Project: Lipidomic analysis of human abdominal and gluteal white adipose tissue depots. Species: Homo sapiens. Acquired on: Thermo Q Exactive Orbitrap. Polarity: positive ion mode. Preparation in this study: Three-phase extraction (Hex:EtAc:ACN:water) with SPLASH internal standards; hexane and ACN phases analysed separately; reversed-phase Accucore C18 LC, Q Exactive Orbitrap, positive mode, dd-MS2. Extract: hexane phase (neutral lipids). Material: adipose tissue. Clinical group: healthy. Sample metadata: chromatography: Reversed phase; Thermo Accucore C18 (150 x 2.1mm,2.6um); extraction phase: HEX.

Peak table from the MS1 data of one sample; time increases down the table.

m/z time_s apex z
353.3422 232 2.2e5 -
377.3269 232 1.4e5 -
328.3579 232 1.1e5 -
398.4000 232 1.1e5 -
446.3488 232 1.1e5 -
663.4549 232 5.1e4 -
399.1788 235 5.7e5 -
350.3271 235 3.5e5 1
375.3225 235 3.4e5 1
370.3687 235 9.7e4 -
429.1228 235 5.1e4 -
682.3644 238 3.1e5 1
256.2640 238 2.5e5 -
305.9127 238 1.6e5 -
414.1836 238 1.2e5 -
689.9949 238 1.2e5 -
628.4995 238 8.5e4 -
453.3437 238 8.3e4 -
298.3474 240 2.0e5 -
289.2743 240 1.4e5 -
453.3989 240 1.0e5 -
672.5265 240 5.8e4 -
358.3686 243 5.5e5 1
429.2621 243 6.9e4 -
448.3397 243 5.7e4 -
554.1773 246 5.7e5 -
556.1749 246 1.7e5 1
558.4194 246 9.2e4 -
518.3702 248 2.4e5 -
384.2082 251 8.6e5 1
407.2844 251 4.6e5 -
496.4219 251 2.8e5 1
430.3902 251 2.2e5 -
580.4340 251 6.1e4 -
555.1778 254 2.9e5 -
667.4800 254 2.3e5 2
371.1020 254 1.9e5 -
711.5062 254 1.4e5 2
733.5195 254 8.9e4 2
466.4118 254 7.3e4 -
356.3530 254 7.2e4 -
388.3946 254 5.1e4 -
447.3487 256 1.3e5 -
725.6134 256 5.6e4 -
611.5460 256 5.4e4 -
640.5871 256 5.1e4 -
452.3956 259 3.5e5 -
689.4933 259 1.8e5 1
474.3071 259 1.4e5 -
346.8809 259 1.0e5 -
391.8300 259 7.5e4 -
342.3737 259 7.1e4 -
623.4539 262 3.3e5 2
645.4671 262 2.9e5 2
301.2936 262 1.1e5 -
369.3848 262 7.5e4 -
736.6101 262 6.7e4 -
275.2009 262 6.0e4 -
564.3598 262 5.3e4 -
400.1822 264 1.3e5 -
876.6635 264 1.0e5 -
592.4205 264 8.3e4 3
541.4514 264 7.7e4 -
431.8589 264 6.2e4 -
314.3423 264 6.2e4 -
674.4128 264 6.1e4 -
408.3693 267 3.7e5 1
504.3244 267 3.6e5 -
393.2904 267 1.9e5 -
391.3423 267 1.0e5 -
370.1290 267 7.9e4 -
295.8840 267 7.2e4 -
363.8711 267 7.1e4 -
964.7154 267 6.2e4 -
601.4406 270 4.3e5 2
282.2797 270 9.7e4 -
519.7129 270 8.9e4 -
340.3581 270 7.7e4 -
385.2755 270 7.0e4 -
520.3334 270 6.6e4 -
698.5935 270 6.2e4 -
430.8547 270 5.7e4 -
668.4835 270 5.7e4 -
579.4278 272 4.2e5 2
548.3946 272 2.3e5 -
328.0821 272 5.6e4 -
535.4016 275 4.5e5 2
364.3428 275 4.3e5 -
363.2935 275 2.8e5 -
347.3162 275 2.5e5 -
563.0702 275 1.6e5 -
792.5650 275 9.1e4 -
521.3829 275 6.7e4 -
338.3423 275 5.9e4 -
557.4144 278 4.3e5 2
533.7193 278 2.1e5 -
408.3094 278 1.6e5 -
833.6403 278 6.0e4 -
513.3885 280 3.5e5 2
549.0636 280 1.1e5 -
431.3845 280 1.1e5 -
477.0974 280 1.0e5 -
368.2205 280 1.0e5 -
303.2899 283 3.6e5 -
325.2720 283 1.6e5 -
270.2797 283 1.5e5 -
813.5744 283 1.4e5 -
320.3165 283 1.3e5 -
513.4184 283 6.2e4 -
429.1230 283 5.7e4 -
269.1752 283 5.4e4 -
792.0631 286 2.0e5 -
788.6107 286 1.4e5 -
409.3116 286 9.1e4 -
920.6889 286 8.9e4 -
726.6245 286 7.0e4 -
640.5872 286 6.4e4 -
392.2656 288 2.5e5 -
491.3754 291 3.2e5 2
469.3627 291 2.1e5 2
326.3059 291 2.1e5 -
356.2789 291 1.3e5 -
373.9004 291 1.1e5 -
385.2353 291 9.5e4 -
749.0395 291 7.2e4 -
294.9394 291 7.0e4 -
363.2524 293 2.1e5 -
835.5870 293 9.3e4 2
362.2986 296 5.2e5 2
519.3747 296 4.7e5 -
726.5252 296 3.6e5 -
704.5123 296 3.5e5 -
723.5894 296 2.7e5 -
468.3581 296 2.1e5 -
548.7292 296 1.6e5 -
832.6369 296 1.4e5 -
577.7454 296 1.1e5 3
736.6101 296 8.1e4 -
563.4041 299 1.6e5 -
814.0761 299 1.4e5 -
705.0139 299 1.2e5 -
476.3075 299 7.8e4 -
510.3913 299 7.6e4 -
601.5239 299 6.8e4 -
261.2218 299 6.6e4 -
340.2849 302 2.8e5 -
791.5613 302 2.1e5 -
458.4213 302 1.8e5 -
534.0537 302 1.6e5 3
659.4827 304 1.7e6 -
769.5480 304 3.1e5 2
395.3891 304 1.8e5 -
412.4159 304 1.2e5 -
795.7265 304 8.2e4 -
789.6138 304 7.0e4 -
499.0799 304 6.3e4 -
593.9451 307 1.6e6 1
747.5354 307 5.6e5 2
594.4466 307 5.5e5 -
519.0438 307 1.9e5 -
388.2549 307 1.2e5 -
422.3850 307 8.9e4 -
680.4817 307 6.8e4 -
754.6542 307 6.2e4 -
725.5219 310 7.5e5 2
340.3944 310 4.7e5 1
317.3055 310 1.8e5 -
744.5844 310 1.5e5 -
504.7029 310 1.4e5 -
357.3007 310 1.1e5 -
727.0265 310 1.0e5 -
378.3584 310 9.6e4 -
628.1960 312 9.1e5 1
568.4791 312 1.3e5 -
656.5307 312 1.2e5 -
700.5578 312 1.2e5 -
681.4957 315 1.3e6 2
703.5090 315 1.0e6 2
444.4420 315 2.7e5 -
949.7238 315 2.2e5 -
371.1019 315 1.3e5 -
1168.8522 315 1.2e5 -
918.8128 315 1.1e5 -
415.1065 315 7.6e4 -
268.1993 315 7.4e4 -
660.4863 318 5.0e5 -
659.9843 320 1.3e6 1
310.3109 320 3.6e5 -
1036.7734 320 2.3e5 1
414.8685 320 9.9e4 -
328.0821 320 9.2e4 -
332.2801 320 7.2e4 -
304.8961 320 7.0e4 -
527.9057 323 1.0e6 -
328.3214 323 1.8e5 -
612.5047 323 1.1e5 -
550.9218 323 1.1e5 -
463.3193 326 6.4e5 -
506.3942 326 3.1e5 -
352.2465 326 2.1e5 -
616.9613 326 2.1e5 -
518.4067 326 1.6e5 -
572.4886 326 7.1e4 -
955.5921 328 1.8e6 -
948.7207 328 3.4e5 -
524.4531 328 1.2e5 -
476.3089 328 7.4e4 -
644.4952 328 6.7e4 -
916.7962 328 6.6e4 -
279.1596 331 1.6e6 1
803.5446 331 8.8e5 1
422.3272 331 8.3e5 1
454.2937 331 7.2e5 1
572.4340 331 5.5e5 -
680.5996 331 3.4e5 -
450.3587 331 3.1e5 1
798.5924 331 2.2e5 -
261.1490 331 1.9e5 -
356.9102 331 1.7e5 -
572.9349 331 1.6e5 -
473.3250 331 1.4e5 -
1124.8264 331 1.4e5 1
375.3475 331 1.0e5 -
480.3692 331 9.6e4 -
549.9189 334 1.4e6 -
483.3779 334 1.0e6 2
860.6682 334 5.3e5 -
540.4273 334 3.3e5 -
391.3118 334 2.0e5 -
1080.8000 334 1.9e5 1
845.6130 334 1.8e5 -
840.6567 334 1.7e5 -
481.2557 334 1.6e5 -
294.2410 334 1.1e5 -
413.2959 334 1.1e5 -
507.3678 334 1.1e5 -
688.4992 334 1.0e5 -
640.5874 334 7.4e4 -
255.1958 334 6.4e4 -
362.2262 336 7.0e5 -
379.2529 336 2.0e5 -
480.4271 336 1.8e5 -
458.4213 336 1.8e5 -
391.2640 336 1.3e5 -
659.2885 336 1.3e5 -
257.1000 336 9.3e4 -
365.2782 336 8.9e4 -
272.2225 336 7.9e4 -
527.4041 339 1.7e6 1
288.9225 339 5.5e5 -
461.3644 339 5.3e5 1
904.6947 339 4.7e5 1
554.4793 339 3.9e5 -
504.3899 339 1.5e5 -
478.3371 339 1.1e5 -
528.4267 339 1.0e5 -
698.5938 339 8.0e4 -
299.2220 339 7.4e4 -
261.2218 339 6.6e4 -
402.3583 342 1.5e6 -
783.5757 342 1.1e6 -
430.3899 342 3.7e5 -
861.6717 342 2.8e5 1
436.4001 342 2.0e5 -
528.9086 342 1.0e5 -
341.2692 342 9.2e4 -
767.6600 342 8.5e4 -
456.1415 342 8.5e4 -
257.1904 342 8.3e4 -
479.3356 342 7.7e4 -
550.3904 344 1.8e6 1
505.3908 344 1.6e6 2
816.6419 344 5.8e5 1
992.7468 344 2.9e5 1
451.3194 344 1.9e5 -
313.3664 344 8.9e4 -
862.7508 347 9.5e4 -
907.7768 347 9.4e4 -
392.3740 350 2.8e5 -
824.6622 350 2.6e5 1
484.3813 350 2.5e5 -
478.1792 350 2.3e5 -
298.3109 350 1.6e5 -
386.4000 350 1.2e5 -
427.2829 350 8.4e4 -
477.0975 350 6.7e4 -
772.6158 353 5.4e5 1
932.6265 353 4.9e5 1
829.6179 353 3.2e5 1
937.5818 353 3.1e5 -
461.8661 353 2.6e5 -
405.3009 353 1.1e5 -
395.2890 353 1.1e5 -
728.5892 358 5.2e5 1
302.1450 358 8.2e4 -
342.3737 358 8.0e4 -
417.8037 358 7.9e4 -
282.2797 358 7.7e4 -
554.4193 358 6.9e4 -
532.3853 358 6.8e4 -
476.3299 361 1.5e6 1
338.3421 361 8.0e5 -
519.3601 361 1.3e5 -
479.1796 361 1.0e5 -
287.2416 361 6.8e4 -
504.3612 363 1.4e6 1
459.3032 363 9.4e5 1
684.5629 363 4.0e5 1
490.3464 363 1.3e5 -
538.1461 363 9.2e4 -
571.4615 363 8.6e4 -
456.1416 363 7.1e4 -
702.2149 366 1.2e6 1
481.2851 366 5.5e5 1
596.5108 366 3.7e5 -
497.2591 366 1.6e5 -
364.3582 366 1.2e5 -
739.6292 366 9.0e4 -
686.4973 366 7.7e4 -
916.7979 366 6.5e4 -
457.2725 369 5.2e5 -
640.5368 369 4.0e5 1
312.2256 369 7.4e4 -
370.1291 369 6.1e4 -
546.4377 371 1.0e5 -
437.4363 371 8.0e4 -
268.1994 371 7.4e4 -
272.2225 371 6.6e4 -
520.3642 371 5.4e4 -
476.3545 374 3.4e5 -
454.4629 374 9.3e4 -
464.3749 377 1.3e6 1
376.3153 377 3.8e5 2
354.3010 377 2.2e5 -
751.6227 377 1.9e5 -
597.5139 377 1.5e5 -
565.4060 379 5.0e5 -
801.5545 379 3.4e5 -
458.2759 379 1.6e5 -
421.3225 379 1.1e5 -
334.8762 379 1.0e5 -
414.8687 379 8.3e4 -
432.3010 382 6.8e5 -
294.2411 382 1.1e5 -
552.4846 385 3.4e5 1
324.3267 385 1.5e5 -
661.4662 385 9.0e4 -
683.3681 385 7.7e4 -
525.3117 387 1.5e6 -
534.3717 387 4.3e5 -
423.3273 387 3.7e5 -
656.5104 387 1.4e5 1
551.3941 387 9.0e4 -
668.5480 387 6.7e4 -
287.2420 387 6.0e4 -
450.3379 390 1.1e6 1
420.3199 390 8.4e5 -
472.3198 390 5.6e5 -
326.3425 390 3.0e5 1
881.7595 390 1.4e5 -
659.2887 390 1.2e5 -
372.1669 390 9.0e4 -
407.3143 390 8.6e4 -
342.3740 390 7.3e4 -
483.8434 390 7.0e4 -
337.2743 390 6.4e4 -
365.2783 393 9.6e4 -
293.1747 393 8.8e4 -
411.1201 393 8.2e4 -
556.4222 393 7.8e4 -
558.4375 393 7.2e4 -
508.4585 395 3.4e5 -
341.2691 395 7.1e4 -
447.3843 398 3.5e5 -
327.2173 398 7.2e4 -
270.2150 400 9.4e4 -
580.4175 400 6.4e4 -
362.2909 400 6.3e4 -
341.2328 400 5.7e4 -
266.1733 403 2.3e5 -
328.2572 403 1.7e5 -
257.1001 403 1.1e5 -
907.7779 403 9.3e4 -
989.7645 403 8.7e4 -
736.6106 403 8.0e4 -
453.8625 403 7.9e4 -
371.3275 403 7.5e4 -
882.7624 403 7.3e4 -
332.2801 403 7.2e4 -
315.2538 403 7.2e4 -
400.4159 406 1.2e5 -
375.8448 406 7.5e4 -
916.7973 406 7.2e4 -
315.2730 406 6.0e4 -
478.3903 408 1.1e6 1
338.3424 408 8.3e5 1
471.2884 408 3.6e5 1
460.3646 408 1.8e5 -
360.3249 408 1.8e5 -
363.2288 408 9.0e4 -
